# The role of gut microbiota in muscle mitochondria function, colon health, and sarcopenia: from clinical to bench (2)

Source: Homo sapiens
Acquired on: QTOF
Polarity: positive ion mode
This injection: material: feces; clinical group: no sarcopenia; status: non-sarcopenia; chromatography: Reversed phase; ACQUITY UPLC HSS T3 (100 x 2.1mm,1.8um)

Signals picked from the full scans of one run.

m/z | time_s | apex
455.313 | 627 | 3.8e2
303.268 | 627 | 6.8e2
503.334 | 628 | 3.4e2
446.327 | 628 | 3.0e2
501.355 | 628 | 6.1e2
613.442 | 628 | 5.9e2
447.320 | 628 | 5.1e2
387.297 | 629 | 3.5e2
479.313 | 629 | 3.3e2
428.300 | 630 | 4.9e2
433.257 | 630 | 4.6e2
392.314 | 630 | 3.7e2
425.339 | 630 | 3.5e2
352.321 | 630 | 5.7e2
461.362 | 630 | 2.5e2
185.115 | 631 | 1.0e3
746.561 | 631 | 4.3e2
424.363 | 631 | 4.2e2
703.538 | 631 | 3.5e2
403.281 | 632 | 5.6e2
618.428 | 632 | 3.3e2
307.224 | 632 | 5.1e2
285.242 | 632 | 4.4e2
382.303 | 632 | 3.8e2
277.216 | 633 | 7.7e2
357.279 | 633 | 4.5e2
107.967 | 633 | 3.3e2
485.323 | 633 | 1.1e3
480.368 | 633 | 8.8e2
529.889 | 633 | 3.8e2
427.304 | 633 | 3.6e2
429.325 | 633 | 3.2e2
205.143 | 633 | 3.1e2
381.300 | 634 | 1.1e3
399.250 | 634 | 3.2e2
335.256 | 634 | 6.2e2
463.341 | 634 | 4.0e2
279.232 | 634 | 3.0e2
445.332 | 634 | 2.9e2
702.534 | 635 | 8.0e2
158.964 | 635 | 2.5e2
606.245 | 635 | 8.3e2
607.252 | 636 | 7.3e2
443.348 | 636 | 3.8e2
595.289 | 636 | 5.1e2
663.461 | 636 | 4.3e2
352.320 | 637 | 5.5e2
311.256 | 637 | 4.4e2
481.327 | 637 | 4.2e2
374.303 | 637 | 3.8e2
388.305 | 637 | 3.7e2
637.407 | 637 | 6.3e2
396.253 | 637 | 4.9e2
441.335 | 637 | 4.2e2
107.967 | 637 | 3.7e2
571.460 | 638 | 9.6e2
275.237 | 638 | 4.8e2
427.357 | 638 | 4.4e2
619.436 | 638 | 8.1e2
615.486 | 638 | 8.0e2
527.434 | 639 | 1.2e3
618.427 | 639 | 7.1e2
455.349 | 639 | 2.9e2
326.305 | 639 | 1.0e3
575.412 | 640 | 8.8e2
488.364 | 640 | 5.1e2
393.260 | 641 | 7.9e2
89.060 | 642 | 3.6e2
531.386 | 642 | 1.1e3
375.250 | 642 | 8.7e2
444.338 | 642 | 6.7e2
87.044 | 643 | 6.1e2
377.326 | 643 | 5.8e2
195.122 | 643 | 5.0e2
355.282 | 644 | 6.1e2
350.326 | 645 | 5.8e2
339.199 | 645 | 5.6e2
283.174 | 645 | 4.3e2
151.096 | 645 | 3.8e2
403.281 | 646 | 6.6e2
239.149 | 646 | 5.9e2
637.406 | 646 | 5.5e2
469.331 | 646 | 3.2e2
614.446 | 646 | 3.5e2
367.284 | 647 | 1.2e3
389.266 | 647 | 7.3e2
94.041 | 647 | 3.7e2
600.466 | 647 | 3.6e2
349.273 | 648 | 5.4e2
339.289 | 648 | 6.7e2
321.279 | 649 | 6.9e2
538.386 | 649 | 7.6e2
256.263 | 650 | 1.1e3
299.295 | 650 | 4.1e2
513.354 | 650 | 2.8e2
319.264 | 650 | 6.1e2
361.273 | 651 | 5.2e2
379.284 | 651 | 1.1e3
674.462 | 651 | 4.2e2
477.261 | 651 | 2.9e2
